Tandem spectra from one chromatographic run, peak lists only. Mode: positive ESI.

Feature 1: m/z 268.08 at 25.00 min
[193.9975, 100]  [250.0520, 12]  [226.9494, 4]  [222.0254, 4]  [212.0030, 3]  [232.1308, 3]  [226.2236, 2]  [259.8253, 2]  [253.1403, 2]  [208.1784, 1]

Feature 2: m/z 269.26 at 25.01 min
[251.0410, 100]  [194.9716, 40]  [252.1857, 16]  [194.0973, 13]  [237.2721, 11]  [232.9909, 10]  [241.0101, 9]  [209.1738, 8]  [227.1919, 8]  [223.2086, 7]

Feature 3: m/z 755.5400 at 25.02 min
[696.1737, 100]  [572.4752, 25]  [696.7461, 22]  [737.2499, 15]  [738.3359, 14]  [695.1850, 10]  [711.0773, 6]  [708.8743, 6]  [477.2361, 5]  [435.3999, 5]

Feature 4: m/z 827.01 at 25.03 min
[783.2941, 100]  [808.5020, 66]  [609.3181, 56]  [809.3760, 45]  [531.9561, 39]  [765.8635, 34]  [618.1744, 33]  [785.7186, 31]  [699.6450, 30]  [747.2623, 25]

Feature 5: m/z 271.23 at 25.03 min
[253.0309, 100]  [239.0627, 54]  [229.1397, 42]  [235.1315, 33]  [149.0082, 28]  [225.0752, 26]  [254.0999, 23]  [211.2310, 22]  [243.1226, 21]  [227.2045, 16]

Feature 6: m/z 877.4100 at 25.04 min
[705.6153, 100]  [844.8257, 75]  [397.3430, 65]  [589.1469, 49]  [541.2458, 38]  [700.8513, 28]  [859.2108, 27]  [473.0712, 25]  [815.7309, 25]  [787.1959, 22]

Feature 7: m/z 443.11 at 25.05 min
[425.0547, 100]  [315.1448, 88]  [255.1603, 60]  [297.0930, 42]  [424.2553, 36]  [227.1715, 33]  [298.1776, 20]  [237.2268, 20]  [381.2215, 18]  [426.2057, 18]

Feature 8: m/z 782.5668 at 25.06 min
[315.1904, 100]  [764.5048, 68]  [759.1529, 52]  [765.4212, 50]  [383.9125, 46]  [393.8675, 43]  [277.1151, 40]  [488.4330, 39]  [656.4373, 37]  [723.4736, 36]

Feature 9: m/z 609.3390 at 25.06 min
[591.1191, 100]  [565.3163, 66]  [591.7236, 56]  [516.7426, 49]  [482.2387, 48]  [488.9626, 44]  [529.1443, 43]  [331.1272, 42]  [541.1835, 38]  [481.2378, 35]

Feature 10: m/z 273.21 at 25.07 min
[241.0319, 100]  [199.0593, 40]  [255.0988, 28]  [259.2213, 15]  [245.2059, 13]  [230.9865, 11]  [214.1535, 10]  [216.9829, 10]  [229.1515, 9]  [185.2314, 7]

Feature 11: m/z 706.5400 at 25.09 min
[472.4128, 100]  [689.1414, 83]  [688.2116, 66]  [375.1268, 49]  [633.3660, 47]  [638.3220, 43]  [590.3931, 39]  [646.1703, 32]  [647.0401, 30]  [671.3812, 28]

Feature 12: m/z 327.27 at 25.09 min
[309.1327, 100]  [310.2101, 16]  [291.0989, 14]  [268.1510, 9]  [299.1183, 9]  [285.0751, 8]  [281.3184, 7]  [257.2958, 5]  [312.2895, 4]  [271.0034, 3]

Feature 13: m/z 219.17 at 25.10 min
[203.0910, 100]  [201.0885, 41]  [191.0880, 19]  [176.9847, 16]  [149.1351, 13]  [173.2097, 8]  [202.0076, 8]  [163.1105, 8]  [176.1156, 7]  [82.9088, 6]

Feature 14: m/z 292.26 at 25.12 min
[219.1795, 100]  [274.1020, 20]  [275.1898, 13]  [260.2109, 11]  [236.0056, 10]  [264.1562, 5]  [250.1495, 3]  [232.9981, 3]  [249.1304, 3]  [204.0562, 2]

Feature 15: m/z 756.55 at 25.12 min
[697.2817, 100]  [738.2503, 16]  [479.1979, 16]  [419.1996, 13]  [696.4063, 12]  [331.2948, 8]  [685.4279, 8]  [543.6229, 8]  [529.1143, 8]  [695.0909, 7]

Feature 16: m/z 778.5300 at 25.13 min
[719.3239, 100]  [760.4616, 95]  [761.1657, 65]  [742.1268, 60]  [704.4214, 54]  [769.1683, 51]  [742.6479, 50]  [650.8794, 50]  [496.3070, 48]  [652.7260, 48]

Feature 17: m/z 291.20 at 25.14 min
[235.1192, 100]  [259.0996, 58]  [273.0107, 42]  [203.0718, 6]  [249.1250, 6]  [263.0252, 5]  [231.2306, 5]  [247.2601, 4]  [274.3368, 3]  [245.1958, 3]

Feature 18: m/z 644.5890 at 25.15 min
[626.3175, 100]  [565.7319, 35]  [547.5208, 32]  [608.2343, 28]  [609.3834, 24]  [564.3351, 23]  [585.1168, 19]  [557.1204, 18]  [540.8147, 18]  [499.1898, 17]

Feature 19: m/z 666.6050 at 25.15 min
[606.7668, 100]  [648.2236, 90]  [555.5235, 80]  [602.3190, 74]  [538.9774, 66]  [638.7197, 62]  [649.5710, 56]  [481.3202, 56]  [582.7106, 54]  [337.8310, 54]

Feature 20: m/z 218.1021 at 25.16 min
[200.0494, 100]  [167.8781, 59]  [185.9242, 43]  [125.9802, 36]  [190.0217, 34]  [176.8983, 31]  [202.9509, 31]  [175.0553, 29]  [200.9600, 22]  [176.1219, 19]

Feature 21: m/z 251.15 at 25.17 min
[233.0886, 100]  [205.1025, 67]  [190.9841, 66]  [234.1743, 17]  [176.9770, 16]  [195.1290, 15]  [200.0874, 13]  [209.1499, 12]  [179.1975, 12]  [149.0278, 11]

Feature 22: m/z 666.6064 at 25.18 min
[539.3530, 100]  [620.7902, 98]  [603.6865, 79]  [579.2262, 76]  [426.3308, 68]  [587.1766, 62]  [265.8102, 58]  [622.9668, 56]  [648.8872, 54]  [650.4025, 51]

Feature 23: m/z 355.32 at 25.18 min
[314.2196, 100]  [337.0494, 83]  [313.2343, 81]  [332.0604, 27]  [338.3758, 20]  [331.2744, 17]  [296.1718, 13]  [295.1900, 12]  [319.1469, 11]  [328.1132, 9]

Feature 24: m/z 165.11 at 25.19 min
[147.9963, 100]  [123.9731, 87]  [122.9921, 52]  [82.9902, 30]  [147.0796, 25]  [137.0356, 22]  [120.0429, 16]  [122.1526, 15]  [149.9690, 9]  [106.8934, 8]

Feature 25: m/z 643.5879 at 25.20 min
[625.3962, 100]  [597.3094, 47]  [626.3177, 32]  [575.3784, 31]  [467.2982, 27]  [465.0306, 27]  [598.5344, 26]  [612.4509, 21]  [608.2221, 20]  [529.5446, 18]

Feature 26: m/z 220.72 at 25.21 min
[203.0436, 100]  [202.0399, 60]  [204.0712, 57]  [179.0746, 27]  [192.1137, 27]  [193.1465, 23]  [178.0124, 22]  [177.0890, 19]  [150.0256, 16]  [161.9212, 16]

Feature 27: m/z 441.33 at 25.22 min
[423.1049, 100]  [383.2711, 38]  [395.1808, 36]  [413.0516, 22]  [424.4341, 20]  [398.2605, 17]  [396.1490, 13]  [381.2213, 13]  [314.1375, 12]  [260.1304, 11]

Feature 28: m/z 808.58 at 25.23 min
[790.0215, 100]  [790.7512, 80]  [771.5267, 65]  [662.4070, 56]  [720.5742, 55]  [695.8732, 51]  [508.4884, 50]  [762.2934, 44]  [739.2954, 39]  [764.5103, 38]

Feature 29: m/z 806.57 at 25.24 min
[769.9996, 100]  [737.8283, 73]  [762.5073, 71]  [619.1111, 64]  [688.9817, 64]  [788.2776, 59]  [719.3129, 58]  [523.2200, 51]  [746.6569, 51]  [725.7469, 44]

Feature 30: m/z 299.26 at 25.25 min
[281.0547, 100]  [282.1682, 16]  [252.9904, 13]  [240.2939, 13]  [256.2370, 10]  [263.1912, 10]  [254.2267, 9]  [271.1299, 8]  [241.1569, 8]  [257.2474, 7]

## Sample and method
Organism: Spheciospongia vesparium
Acquired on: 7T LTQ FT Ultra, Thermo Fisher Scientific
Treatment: exhalent seawater
Setting: near-shore hard bottom reef
Method: reverse phase LC, positive ESI, FT-ICR
Material: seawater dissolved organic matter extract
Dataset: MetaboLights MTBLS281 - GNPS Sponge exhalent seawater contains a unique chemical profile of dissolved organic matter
